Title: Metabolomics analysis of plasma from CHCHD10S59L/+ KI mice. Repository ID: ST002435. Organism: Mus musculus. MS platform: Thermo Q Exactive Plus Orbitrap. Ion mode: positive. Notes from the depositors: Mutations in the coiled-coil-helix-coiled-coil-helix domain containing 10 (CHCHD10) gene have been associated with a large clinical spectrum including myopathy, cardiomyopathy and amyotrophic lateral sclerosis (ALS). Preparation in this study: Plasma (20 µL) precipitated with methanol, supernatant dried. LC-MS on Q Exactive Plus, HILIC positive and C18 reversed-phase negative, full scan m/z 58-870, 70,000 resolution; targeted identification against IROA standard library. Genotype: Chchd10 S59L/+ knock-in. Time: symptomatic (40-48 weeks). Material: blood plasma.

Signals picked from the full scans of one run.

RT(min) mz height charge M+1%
7.10 74.061 4.4e5 - -
7.10 786.030 3.9e5 - -
7.10 817.072 2.8e5 - -
7.10 158.099 2.7e5 - -
7.10 815.564 2.0e5 - -
7.11 468.346 2.9e5 - -
7.11 798.094 2.9e5 - -
7.11 809.086 1.1e6 1 26
7.11 808.080 6.9e5 - -
7.11 788.193 2.5e5 - -
7.12 823.547 1.5e6 - -
7.12 172.134 3.8e5 - -
7.12 58.065 2.4e5 - -
7.12 60.081 1.9e5 - -
7.12 770.609 1.6e6 1 45
7.12 772.623 1.1e6 1 45
7.12 149.101 1.0e6 - -
7.12 73.029 2.6e5 - -
7.13 804.554 1.3e6 1 53
7.13 820.529 9.5e5 1 50
7.13 149.024 4.7e5 - -
7.13 775.643 1.8e5 - -
7.13 793.561 3.7e5 2 60
7.13 784.079 2.5e5 - -
7.13 163.133 2.3e5 - -
7.13 135.085 2.1e5 - -
7.14 794.569 8.2e5 1 68
7.14 796.079 3.8e5 - -
7.14 365.279 2.0e5 - -
7.14 117.074 1.8e5 - -
7.15 88.076 1.1e6 - -
7.15 718.577 7.5e5 1 37
7.15 240.233 4.2e5 - -
7.15 381.252 4.2e5 - -
7.15 795.071 3.2e5 - -
7.15 850.557 2.1e5 - -
7.15 810.543 4.2e5 1 67
7.15 86.097 3.8e5 - -
7.17 166.063 2.9e5 - -
7.17 144.102 4.2e5 - -
7.17 760.032 2.9e5 - -
7.17 83.061 9.6e5 - -
7.17 174.076 6.9e5 - -
7.17 789.547 3.7e5 2 73
7.17 160.061 3.3e5 - -
7.17 177.095 3.1e5 - -
7.17 217.108 2.6e5 - -
7.17 137.133 2.4e5 - -
7.17 761.125 1.8e5 - -
7.18 782.063 1.1e6 - -
7.18 140.011 2.2e5 - -
7.18 779.543 2.3e5 - -
7.18 95.086 2.1e5 - -
7.18 123.100 2.0e5 - -
7.19 147.085 5.7e5 - -
7.19 70.066 3.2e5 - -
7.19 761.153 2.0e5 - -
7.19 758.023 6.9e5 1 61
7.19 771.070 4.5e5 - -
7.19 58.065 4.1e5 - -
7.19 759.137 3.5e5 1 59
7.19 759.105 3.1e5 - -
7.19 192.139 2.0e5 - -
7.20 769.562 4.6e5 2 84
7.20 788.541 2.8e5 - -
7.20 215.085 3.8e5 - -
7.20 163.133 2.1e5 - -
7.20 145.069 2.0e5 - -
7.21 160.097 9.0e5 - -
7.21 158.118 2.8e5 - -
7.21 391.285 3.6e5 - -
7.21 748.616 5.3e5 - -
7.21 779.543 4.9e5 - -
7.21 60.045 3.6e5 - -
7.22 764.604 9.4e5 - -
7.22 822.603 5.8e5 1 52
7.22 848.541 5.3e5 1 62
7.22 778.538 5.1e5 - -
7.22 806.573 4.4e5 - -
7.22 783.068 3.9e5 - -
7.22 789.043 2.7e5 - -
7.22 864.516 1.8e5 - -
7.23 88.076 1.2e6 - -
7.23 794.513 4.1e5 - -
7.23 120.102 3.4e5 - -
7.23 749.591 3.0e5 - -
7.23 838.513 2.5e5 - -
7.23 719.580 2.0e5 - -
7.24 102.092 3.7e5 - -
7.25 767.545 3.8e5 - -
7.25 132.066 3.0e5 - -
7.25 766.539 2.8e5 - -
7.25 748.586 8.1e5 - -
7.25 768.553 4.9e5 - -
7.25 426.811 3.3e5 2 64
7.25 769.056 1.9e5 - -
7.25 770.513 9.4e5 1 43
7.25 86.097 2.4e5 - -
7.25 119.017 2.1e5 - -
7.26 70.066 3.3e5 - -
7.26 754.539 1.5e6 1 58
7.26 808.586 3.8e5 1 33
7.26 816.578 2.7e5 1 52
7.26 822.567 2.1e5 - -
7.26 807.576 2.0e5 - -
7.27 810.602 2.3e5 - -
7.27 143.082 2.3e5 - -
7.27 756.049 2.2e5 - -
7.28 800.583 4.7e5 1 51
7.28 768.497 2.1e5 1 49
7.28 798.567 2.1e5 1 45
7.28 824.541 4.7e5 1 45
7.28 752.523 2.5e5 1 55
7.29 757.056 4.1e5 1 17
7.30 720.593 9.9e5 1 48
7.32 90.092 2.8e5 - -
7.33 720.556 7.0e5 1 45
7.33 70.066 3.5e5 - -
7.33 76.077 1.4e6 - -
7.33 61.041 5.4e5 - -
7.33 242.926 1.9e5 - -
7.34 413.803 5.5e5 2 49
7.34 112.076 5.7e5 - -
7.34 114.067 5.1e5 - -
7.34 802.599 4.0e5 1 52
7.34 704.525 2.2e5 - -
7.34 114.092 5.4e5 - -
7.35 59.061 3.8e5 - -
7.35 132.021 1.9e5 - -
7.36 176.011 6.8e5 1 8
7.36 86.061 5.8e5 1 6
7.36 116.048 4.5e5 - -
7.36 104.108 3.9e5 - -
7.36 74.061 3.8e5 - -
7.36 776.619 3.8e5 1 57
7.36 73.029 1.8e5 - -
7.36 60.045 3.1e5 - -
7.36 160.037 1.6e6 1 8
7.36 132.066 2.6e5 - -
7.36 94.066 2.2e5 - -
7.37 788.547 5.4e5 1 52
7.37 83.061 1.2e6 - -
7.37 772.552 5.5e5 1 45
7.38 70.066 4.2e5 - -
7.38 86.061 6.4e5 - -
7.38 61.041 5.6e5 - -
7.38 266.139 3.3e5 1 21
7.39 151.097 1.8e5 - -
7.39 309.143 2.1e5 - -
7.40 102.128 2.2e5 - -
7.40 140.082 2.1e5 - -
7.40 158.964 2.1e5 - -
7.40 202.180 1.9e5 - -
7.41 112.076 6.0e5 1 13
7.41 83.061 1.4e6 - -
7.41 59.061 3.9e5 - -
7.42 188.069 1.1e6 1 6
7.42 216.923 6.0e5 - -
7.42 226.952 5.3e5 - -
7.42 124.087 4.3e5 - -
7.42 90.977 3.9e5 - -
7.42 218.920 2.6e5 - -
7.42 114.092 8.4e5 1 7
7.42 174.149 3.8e5 1 13
7.42 86.909 2.7e5 - -
7.43 114.067 5.8e5 1 8
7.43 61.041 5.8e5 - -
7.43 70.066 4.7e5 - -
7.43 151.110 3.4e5 - -
7.43 173.092 2.2e5 - -
7.43 69.046 1.9e5 - -
7.43 80.949 7.9e5 - -
7.43 74.061 4.8e5 - -
7.43 96.922 2.4e5 - -
7.43 173.079 2.1e5 - -
7.44 104.071 3.0e5 - -
7.44 158.964 2.4e5 - -
7.44 84.912 9.0e5 - -
7.44 73.029 2.2e5 - -
7.44 70.066 4.5e5 - -
7.44 378.782 3.7e5 2 45
7.45 774.568 6.6e5 1 48
7.45 150.132 2.1e5 - -
7.45 748.588 9.5e5 - -
7.45 59.061 4.1e5 - -
7.45 100.076 3.8e5 - -
7.46 115.087 4.0e5 1 8
7.46 115.124 2.3e5 - -
7.46 73.029 2.2e5 - -
7.47 86.909 4.8e5 - -
7.47 104.108 4.2e5 - -
7.47 749.592 4.2e5 - -
7.47 232.897 1.9e5 - -
7.47 84.912 1.2e6 - -
7.47 100.113 2.9e5 - -
7.47 82.946 2.5e5 - -
7.47 195.123 2.4e5 - -
7.48 115.087 4.8e5 - -
7.48 60.045 4.1e5 - -
7.48 818.594 2.1e5 1 43
